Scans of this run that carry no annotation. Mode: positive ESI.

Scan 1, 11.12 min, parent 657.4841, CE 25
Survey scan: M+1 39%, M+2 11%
strong (>30%): 301.2027 301.2452 657.4825
medium (5-30%): 143.8896

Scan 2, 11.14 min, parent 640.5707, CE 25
strong (>30%): 311.2934 356.3511
medium (5-30%): 160.1478 283.2625 338.2761 339.2802 340.2855 341.2941 342.2979 384.3821 578.5870 605.5303
weak (<5%): 374.3616

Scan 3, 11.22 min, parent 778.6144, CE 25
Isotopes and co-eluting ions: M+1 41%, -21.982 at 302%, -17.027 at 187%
strong (>30%): 778.6140
weak (<5%): 184.0729 387.2878 392.2913 637.5241

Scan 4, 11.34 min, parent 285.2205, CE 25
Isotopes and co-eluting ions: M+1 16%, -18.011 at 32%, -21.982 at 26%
strong (>30%): 93.0701 121.1011 285.2175
medium (5-30%): 81.0704 95.0859 109.1015 123.0807 135.1166 145.1013 175.1482 193.1591 199.1478
weak (<5%): 191.1423

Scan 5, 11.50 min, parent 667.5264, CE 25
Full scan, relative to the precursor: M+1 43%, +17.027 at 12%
strong (>30%): 667.5207
weak (<5%): 102.1278 166.8723 166.8898 329.2430 337.2700 339.2886 359.2543 361.2672 363.2858 385.2717 387.2831

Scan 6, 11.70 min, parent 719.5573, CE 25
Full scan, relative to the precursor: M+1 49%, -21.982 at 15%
strong (>30%): 719.5565
medium (5-30%): 184.0729
weak (<5%): 79.9485 79.9544 179.8800 185.0768 337.2721 359.2543 383.2915 417.3355 439.3180 578.5214

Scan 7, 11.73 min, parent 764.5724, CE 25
strong (>30%): 102.1279 623.5017
medium (5-30%): 184.0730
weak (<5%): 95.0859

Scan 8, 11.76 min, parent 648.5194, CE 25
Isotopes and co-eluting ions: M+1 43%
strong (>30%): 305.1371 333.1686
medium (5-30%): 193.0125 264.2691 282.2779 300.2899 301.2159 630.6129
weak (<5%): 85.1012 333.2147 351.1798

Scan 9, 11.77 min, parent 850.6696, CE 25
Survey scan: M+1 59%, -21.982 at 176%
strong (>30%): 184.0730 850.6771
medium (5-30%): 551.5013 577.5170
weak (<5%): 86.0968

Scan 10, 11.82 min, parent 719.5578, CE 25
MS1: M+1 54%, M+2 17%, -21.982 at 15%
strong (>30%): 719.5567
weak (<5%): 79.9485 79.9543 88.1124 179.8802 179.9005 184.0730 185.0766 339.2884 361.2716 381.2755 415.3195 437.3026 578.5187

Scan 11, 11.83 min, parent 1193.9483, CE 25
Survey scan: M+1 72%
strong (>30%): 591.4946 625.4417

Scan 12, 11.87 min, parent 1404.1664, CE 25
strong (>30%): 652.5994 776.5908 835.6634
medium (5-30%): 86.0967 146.9813

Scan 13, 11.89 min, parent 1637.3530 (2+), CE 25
strong (>30%): 184.0729 835.6645
medium (5-30%): 86.0968 198.0885 652.5991 653.6017 776.5912 777.5944 813.6826 836.6680
weak (<5%): 104.1071 185.0766 814.6865 1231.5094

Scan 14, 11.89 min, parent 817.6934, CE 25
strong (>30%): 184.0729
medium (5-30%): 185.0763 186.0772
weak (<5%): 86.0967

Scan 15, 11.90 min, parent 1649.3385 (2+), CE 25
strong (>30%): 652.5991 653.6022 776.5908 777.5938 835.6641 836.6673
medium (5-30%): 86.0967 184.0727 837.6702 1649.3430
weak (<5%): 198.0885

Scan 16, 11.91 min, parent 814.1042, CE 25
strong (>30%): 184.0728
weak (<5%): 86.0968

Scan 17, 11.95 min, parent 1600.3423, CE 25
strong (>30%): 184.0728
weak (<5%): 813.6826

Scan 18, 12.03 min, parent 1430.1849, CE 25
strong (>30%): 626.5832 750.5754 809.6487
medium (5-30%): 86.0968 146.9816
weak (<5%): 184.0731

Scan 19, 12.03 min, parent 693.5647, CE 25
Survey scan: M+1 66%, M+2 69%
strong (>30%): 693.5593
weak (<5%): 77.0600 77.0658

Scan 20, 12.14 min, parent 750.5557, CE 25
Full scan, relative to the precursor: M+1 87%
strong (>30%): 88.1124
medium (5-30%): 146.9819 184.0732 609.5737 626.5838

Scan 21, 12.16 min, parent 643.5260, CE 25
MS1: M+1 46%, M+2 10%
strong (>30%): 643.5236
weak (<5%): 160.8731 160.8902 301.2339 303.2292 337.2727 339.2889 341.3040 359.2550 361.2702

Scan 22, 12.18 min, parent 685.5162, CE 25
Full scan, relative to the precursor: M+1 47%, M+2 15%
strong (>30%): 339.2880 340.2914 685.5222
medium (5-30%): 81.0704 272.0786 289.2953 301.2124 301.2429 315.8704 359.0266 360.0280 430.0880 491.8935

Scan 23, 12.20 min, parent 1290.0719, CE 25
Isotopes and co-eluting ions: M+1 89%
strong (>30%): 643.5146 669.5414
medium (5-30%): 642.5787 1290.0610
weak (<5%): 670.5455

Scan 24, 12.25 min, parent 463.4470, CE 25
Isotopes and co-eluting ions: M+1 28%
strong (>30%): 463.4467
weak (<5%): 115.8567 115.8671 407.3838

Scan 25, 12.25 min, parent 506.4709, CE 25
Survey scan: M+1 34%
strong (>30%): 506.4703
weak (<5%): 126.6118

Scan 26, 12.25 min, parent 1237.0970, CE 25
strong (>30%): 616.5620
medium (5-30%): 642.5792 643.5162
weak (<5%): 617.5660

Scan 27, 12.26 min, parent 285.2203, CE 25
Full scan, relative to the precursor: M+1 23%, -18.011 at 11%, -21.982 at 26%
strong (>30%): 93.0701 121.1011 285.2194
medium (5-30%): 145.1013 199.1477
weak (<5%): 81.0704 95.0858 109.1014 123.0804

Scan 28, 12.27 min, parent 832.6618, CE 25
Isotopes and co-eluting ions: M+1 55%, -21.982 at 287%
strong (>30%): 832.6614
weak (<5%): 184.0731 208.1550 208.1801

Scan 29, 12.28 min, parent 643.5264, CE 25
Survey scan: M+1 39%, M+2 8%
strong (>30%): 643.5233
weak (<5%): 160.8732 160.8894 301.2227 337.2716 341.3038 359.2546

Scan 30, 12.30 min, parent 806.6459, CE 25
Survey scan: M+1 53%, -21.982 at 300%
strong (>30%): 184.0728 806.6461
weak (<5%): 86.0968

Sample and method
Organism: Mus musculus
Instrument: Thermo Q Exactive Plus Orbitrap
Study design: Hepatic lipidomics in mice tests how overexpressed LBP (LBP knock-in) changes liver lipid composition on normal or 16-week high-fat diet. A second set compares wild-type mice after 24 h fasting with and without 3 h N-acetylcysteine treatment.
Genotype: wild type
Treatment: 24 h fasting, no NAC
Method: positive mode, reversed phase C18
Material: liver
Run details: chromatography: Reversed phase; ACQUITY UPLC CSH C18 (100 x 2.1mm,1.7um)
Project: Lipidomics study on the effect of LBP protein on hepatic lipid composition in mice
